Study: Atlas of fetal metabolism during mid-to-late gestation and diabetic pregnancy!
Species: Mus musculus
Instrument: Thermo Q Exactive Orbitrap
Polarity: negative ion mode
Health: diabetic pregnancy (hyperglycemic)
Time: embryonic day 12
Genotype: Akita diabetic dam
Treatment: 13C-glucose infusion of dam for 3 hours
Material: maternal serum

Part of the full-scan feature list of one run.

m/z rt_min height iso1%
217.0111 6.88 7.3e4 -
349.0314 6.88 7.1e4 -
228.0078 6.88 5.7e4 -
214.9894 6.93 3.8e5 -
275.0526 6.93 3.8e5 20
263.9975 6.93 3.2e5 -
351.0556 6.93 3.0e5 -
216.9460 6.93 3.0e5 -
220.9665 6.93 2.6e5 -
157.0553 6.93 2.4e5 -
147.0394 6.93 2.1e5 -
72.9415 6.93 2.0e5 -
306.0985 6.93 1.8e5 -
226.0111 6.93 1.7e5 -
299.0230 6.93 1.6e5 -
72.0075 6.93 1.4e5 -
220.9360 6.93 1.4e5 -
186.0867 6.93 1.3e5 -
157.0406 6.93 1.1e5 -
221.0082 6.93 1.1e5 -
304.0145 6.93 1.1e5 -
206.0476 6.93 1.0e5 -
208.9845 6.93 1.0e5 -
222.9616 6.93 9.9e4 -
233.0765 6.93 9.5e4 -
139.9828 6.93 9.2e4 -
98.9389 6.93 8.0e4 -
161.0074 6.93 8.0e4 -
102.0180 6.93 7.7e4 -
232.0811 6.93 6.3e4 -
94.9234 6.99 5.1e5 -
133.0503 6.99 3.0e5 -
265.9957 6.99 2.7e5 -
196.0627 6.99 2.2e5 -
118.0352 6.99 1.8e5 -
96.9204 6.99 1.6e5 -
185.0106 6.99 1.5e5 -
274.9758 6.99 1.5e5 -
108.9002 6.99 1.5e5 -
276.9737 6.99 1.4e5 -
118.0832 6.99 1.1e5 -
160.8404 6.99 9.7e4 -
124.9992 6.99 8.9e4 -
189.0750 6.99 8.8e4 -
260.9327 6.99 7.7e4 -
258.9355 6.99 7.3e4 -
310.9261 6.99 6.8e4 -
399.0926 7.04 5.8e5 -
221.0161 7.04 4.4e5 -
381.1325 7.04 4.0e5 26
91.0290 7.04 3.9e5 -
377.1190 7.04 3.4e5 -
378.1223 7.04 2.8e5 -
221.0902 7.04 2.2e5 -
388.1227 7.04 2.1e5 -
159.0645 7.04 1.7e5 -
392.1279 7.04 1.5e5 -
223.0129 7.04 1.4e5 -
150.8848 7.04 1.4e5 -
233.9871 7.04 1.4e5 -
221.0968 7.04 1.3e5 -
216.0722 7.04 1.3e5 -
381.0702 7.04 1.2e5 -
218.0052 7.04 1.2e5 -
255.0123 7.04 1.0e5 -
223.0372 7.04 9.8e4 -
134.8928 7.04 9.5e4 -
231.0976 7.04 9.4e4 -
308.9291 7.04 8.1e4 -
142.0491 7.04 6.3e4 -
212.0190 7.09 4.7e5 -
376.1158 7.09 3.7e5 -
190.0374 7.09 3.1e5 -
194.9797 7.09 2.3e5 -
316.1133 7.09 2.0e5 -
154.0393 7.09 1.9e5 -
197.8062 7.09 1.9e5 -
195.8092 7.09 1.5e5 -
292.0707 7.09 1.5e5 -
403.0796 7.09 1.1e5 -
425.0613 7.09 1.0e5 -
233.0290 7.09 8.9e4 -
352.0911 7.09 7.4e4 -
217.0814 7.09 6.0e4 -
195.0779 7.14 5.0e5 -
221.1386 7.14 3.8e5 -
353.0872 7.14 3.2e5 -
121.0395 7.14 2.6e5 -
215.0482 7.14 2.4e5 -
195.0167 7.14 2.0e5 -
155.0575 7.14 1.7e5 -
170.0555 7.14 1.7e5 -
223.0861 7.14 1.4e5 -
223.1368 7.14 1.4e5 -
318.0401 7.14 1.3e5 -
218.1265 7.14 1.2e5 -
318.0940 7.14 1.0e5 -
337.0984 7.14 1.0e5 -
409.0995 7.14 8.6e4 -
197.0871 7.14 8.5e4 -
137.0339 7.14 6.6e4 -
103.0294 7.19 5.5e5 -
217.0640 7.19 4.7e5 19
181.9643 7.19 4.5e5 -
223.0548 7.19 4.0e5 -
145.0395 7.19 3.4e5 -
297.1067 7.19 3.1e5 -
293.0088 7.19 2.9e5 -
340.1438 7.19 2.8e5 -
281.0256 7.19 2.6e5 -
376.1334 7.19 2.4e5 -
225.0529 7.19 2.2e5 -
188.0189 7.19 2.1e5 -
217.0720 7.19 2.1e5 -
288.0839 7.19 2.0e5 -
103.9972 7.19 2.0e5 -
154.0817 7.19 1.8e5 -
223.0836 7.19 1.4e5 -
295.0053 7.19 1.0e5 -
337.1339 7.19 9.2e4 -
347.0732 7.19 8.0e4 -
244.9630 7.19 7.2e4 -
215.0174 7.24 3.3e5 -
221.0627 7.24 3.1e5 -
166.0371 7.24 3.0e5 -
310.1138 7.24 2.5e5 -
282.0503 7.24 1.9e5 -
233.0420 7.24 1.4e5 -
341.1480 7.24 1.3e5 -
183.9615 7.24 1.2e5 -
218.0776 7.24 1.2e5 -
298.1126 7.30 4.8e5 29
386.1441 7.30 3.9e5 -
277.0573 7.30 3.2e5 -
309.1199 7.30 3.2e5 -
268.1025 7.30 3.0e5 -
255.0753 7.30 2.7e5 -
179.0291 7.30 2.5e5 -
112.0499 7.30 2.0e5 -
96.0156 7.30 1.7e5 -
279.0753 7.30 1.7e5 -
369.1505 7.30 1.6e5 -
141.0152 7.30 1.3e5 -
179.0612 7.30 1.3e5 -
297.9996 7.30 1.2e5 -
438.1472 7.30 1.1e5 -
107.0333 7.30 1.1e5 -
71.0056 7.30 8.5e4 -
136.0500 7.34 5.7e5 -
121.0400 7.34 5.1e5 -
308.1166 7.34 4.7e5 -
228.0798 7.34 3.9e5 17
215.0743 7.34 3.8e5 23
432.1269 7.34 3.7e5 43
125.0227 7.34 3.7e5 -
511.1580 7.34 3.6e5 -
117.0361 7.34 3.5e5 -
90.0171 7.34 3.2e5 -
100.0289 7.34 3.2e5 -
124.0095 7.34 3.1e5 -
150.0471 7.34 3.0e5 -
294.0273 7.34 2.7e5 -
217.0603 7.34 2.4e5 -
125.0162 7.34 2.1e5 -
179.0626 7.34 1.9e5 -
178.9906 7.34 1.8e5 -
636.1722 7.34 1.6e5 -
370.1541 7.34 1.6e5 -
89.0309 7.34 1.6e5 -
217.0486 7.34 1.6e5 -
165.0572 7.34 1.5e5 -
498.1376 7.34 1.3e5 -
97.0278 7.34 1.3e5 -
113.0095 7.34 1.3e5 -
97.0188 7.34 1.2e5 -
112.9910 7.34 1.1e5 -
101.0117 7.34 9.9e4 -
152.0538 7.34 9.8e4 -
185.0472 7.34 9.4e4 -
126.0261 7.34 9.2e4 -
187.0707 7.34 9.2e4 -
92.0232 7.34 9.0e4 -
76.0379 7.34 8.4e4 -
119.0192 7.34 7.7e4 -
153.0152 7.34 7.2e4 -
162.9562 7.34 7.0e4 -
272.9985 7.34 7.0e4 -
92.0093 7.34 7.0e4 -
104.0328 7.39 5.4e5 -
122.0433 7.39 5.0e5 -
372.1274 7.39 4.6e5 -
146.0435 7.39 4.5e5 -
132.0365 7.39 4.5e5 -
222.0606 7.39 4.3e5 25
83.0122 7.39 3.7e5 -
309.0861 7.39 3.5e5 -
379.1436 7.39 3.1e5 -
89.0321 7.39 2.7e5 -
215.0514 7.39 2.6e5 -
505.1036 7.39 2.6e5 -
